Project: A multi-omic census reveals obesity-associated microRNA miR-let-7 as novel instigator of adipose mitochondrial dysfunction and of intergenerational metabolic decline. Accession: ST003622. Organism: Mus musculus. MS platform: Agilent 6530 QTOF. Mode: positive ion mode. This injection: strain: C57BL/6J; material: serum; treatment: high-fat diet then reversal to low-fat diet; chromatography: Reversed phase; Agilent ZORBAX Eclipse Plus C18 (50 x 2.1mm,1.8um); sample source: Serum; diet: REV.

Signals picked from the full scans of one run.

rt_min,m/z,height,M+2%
8.33,475.133,7.1e2,-
8.33,178.122,1.1e3,-
8.33,416.265,9.7e2,-
8.33,106.950,8.7e2,-
8.34,507.139,2.7e3,-
8.34,421.223,2.4e3,-
8.34,575.124,1.7e3,-
8.34,643.116,1.3e3,-
8.34,310.914,7.7e2,-
8.34,438.379,6.9e2,-
8.35,130.159,4.3e3,-
8.35,439.151,3.4e3,-
8.35,242.926,2.8e3,-
8.35,336.309,1.6e3,-
8.35,149.128,1.5e3,-
8.35,711.098,1.3e3,-
8.35,460.292,9.7e2,-
8.35,380.333,8.4e2,-
8.35,394.354,7.8e2,-
8.35,719.338,7.7e2,-
8.35,186.010,7.4e2,-
8.35,847.079,7.1e2,-
8.35,182.191,2.4e3,-
8.35,434.198,1.5e3,-
8.35,465.250,1.2e3,-
8.36,272.261,1.4e3,-
8.36,356.352,8.9e2,-
8.36,342.373,3.9e3,-
8.36,304.299,2.7e3,-
8.36,274.274,1.9e3,-
8.36,332.327,1.8e3,-
8.36,331.206,1.2e3,-
8.36,162.111,8.0e2,-
8.36,301.283,7.3e2,-
8.36,214.252,6.9e2,-
8.37,298.346,1.6e3,-
8.37,331.210,1.3e3,-
8.37,290.269,1.3e3,-
8.37,257.306,2.2e3,-
8.38,114.066,1.4e3,-
8.38,402.356,8.4e2,-
8.38,258.284,7.4e2,-
8.39,140.069,9.1e2,-
8.39,448.345,6.8e2,-
8.40,118.086,1.4e3,-
8.40,722.502,6.8e2,-
8.40,312.362,1.3e3,-
8.40,861.609,8.1e2,-
8.41,894.485,1.1e3,-
8.41,664.456,7.5e2,-
8.41,360.346,7.4e2,-
8.42,426.310,8.5e2,-
8.42,394.345,7.0e2,-
8.43,388.394,1.8e3,-
8.43,276.169,1.3e3,-
8.43,71.086,3.7e3,-
8.43,227.126,1.3e3,-
8.43,217.111,6.6e2,-
8.44,122.054,3.5e3,-
8.44,482.402,9.0e2,-
8.44,450.324,7.3e2,-
8.44,895.486,6.9e2,-
8.44,663.453,1.2e3,-
8.44,121.172,1.1e3,-
8.44,149.124,7.1e2,-
8.45,448.353,7.7e2,-
8.45,294.178,7.5e2,-
8.45,352.343,6.9e2,-
8.46,485.186,7.7e2,-
8.46,455.303,1.7e3,-
8.46,443.307,1.4e3,-
8.46,59.061,8.5e2,-
8.46,426.314,7.8e2,-
8.47,623.450,8.5e2,-
8.47,422.325,2.1e3,-
8.47,274.271,7.9e2,-
8.47,997.697,7.2e2,-
8.48,391.285,1.5e3,-
8.48,634.884,1.0e3,-
8.48,59.062,8.1e2,-
8.48,458.282,1.9e3,-
8.48,145.109,8.4e2,-
8.49,85.102,2.7e3,-
8.49,263.081,7.0e2,-
8.49,217.105,1.0e3,-
8.49,703.483,9.5e2,-
8.49,900.444,9.5e2,-
8.49,722.500,8.9e2,-
8.49,678.476,7.1e2,-
8.50,974.813,7.3e2,-
8.50,124.085,7.1e2,-
8.50,195.127,6.7e2,-
8.51,293.175,4.1e3,-
8.51,227.125,1.2e3,-
8.51,703.469,1.1e3,-
8.51,229.270,7.1e2,-
8.51,455.294,1.7e3,-
8.52,150.027,1.3e3,-
8.52,485.195,8.8e2,-
8.52,579.423,6.7e2,-
8.53,128.151,8.6e2,-
8.53,417.299,1.6e3,-
8.53,114.066,1.1e3,-
8.53,294.178,8.9e2,-
8.53,410.467,8.0e2,-
8.54,861.616,7.8e2,-
8.54,426.306,6.6e2,-
8.54,100.156,1.2e3,-
8.55,435.333,9.3e2,-
8.55,447.347,2.1e3,-
8.55,284.327,7.2e2,-
8.56,271.187,1.7e3,-
8.56,249.205,1.2e3,-
8.56,158.154,8.6e2,-
8.56,263.074,7.6e2,-
8.56,274.272,7.2e2,-
8.57,261.130,1.0e3,-
8.57,579.431,6.6e2,-
8.57,485.190,1.0e3,-
8.57,998.694,7.5e2,-
8.58,147.983,9.7e2,-
8.58,501.166,8.7e2,-
8.58,147.078,8.6e2,-
8.58,601.440,8.2e2,-
8.58,895.495,6.9e2,-
8.59,446.890,7.3e2,-
8.59,448.347,7.1e2,-
8.59,455.303,1.7e3,-
8.59,121.173,8.5e2,-
8.60,422.323,1.6e3,-
8.60,443.306,1.4e3,-
8.60,664.455,8.7e2,-
8.60,149.125,6.7e2,-
8.60,422.327,1.6e3,-
8.60,257.304,8.3e2,-
8.61,417.300,1.7e3,-
8.61,894.492,8.2e2,-
8.62,766.532,1.1e3,-
8.62,915.415,7.7e2,-
8.63,770.860,8.3e2,-
8.63,363.215,7.1e2,-
8.63,145.113,9.1e2,-
8.63,471.269,7.7e2,-
8.64,405.300,1.3e3,-
8.64,468.418,1.3e3,-
8.64,362.930,1.1e3,-
8.65,485.195,8.9e2,-
8.66,122.093,1.3e3,-
8.66,178.121,9.9e2,-
8.66,121.170,8.9e2,-
8.67,480.234,1.4e3,-
8.67,150.027,1.3e3,-
8.67,271.153,7.3e2,-
8.67,678.469,7.3e2,-
8.68,485.188,9.8e2,-
8.68,103.131,9.5e2,-
8.68,722.508,9.2e2,-
8.68,100.157,1.2e3,-
8.68,501.170,7.0e2,-
8.69,229.273,7.8e2,-
8.69,195.123,7.5e2,-
8.69,261.133,8.5e2,-
8.69,135.003,7.2e2,-
8.70,147.079,7.6e2,-
8.71,145.117,1.0e3,-
8.72,455.303,1.9e3,-
8.72,103.129,1.2e3,-
8.72,361.228,7.1e2,-
8.73,383.205,1.2e3,-
8.73,426.308,7.1e2,-
8.73,469.408,7.0e2,-
8.73,582.859,6.7e2,-
8.73,391.284,1.6e3,-
8.74,178.122,7.5e2,-
8.74,147.982,1.3e3,-
8.75,468.419,2.7e3,-
8.75,443.310,1.3e3,-
8.75,540.445,7.8e2,-
8.75,406.301,6.6e2,-
8.76,57.070,1.2e3,-
8.76,273.166,7.7e2,-
8.76,171.069,8.2e2,-
8.77,766.541,9.2e2,-
8.77,598.624,8.4e2,-
8.77,452.395,7.4e2,-
8.78,480.241,1.1e3,-
8.78,271.156,6.6e2,-
8.79,501.167,1.1e3,-
8.79,634.874,1.1e3,-
8.79,1013.672,7.9e2,-
8.80,145.080,1.7e3,-
8.80,443.307,1.4e3,-
8.80,485.194,1.1e3,-
8.80,261.131,1.0e3,-
8.80,294.183,9.8e2,-
8.80,304.300,6.6e2,-
8.80,456.302,8.4e2,-
8.80,349.238,7.2e2,-
8.81,294.938,9.0e2,-
8.81,276.170,1.1e3,-
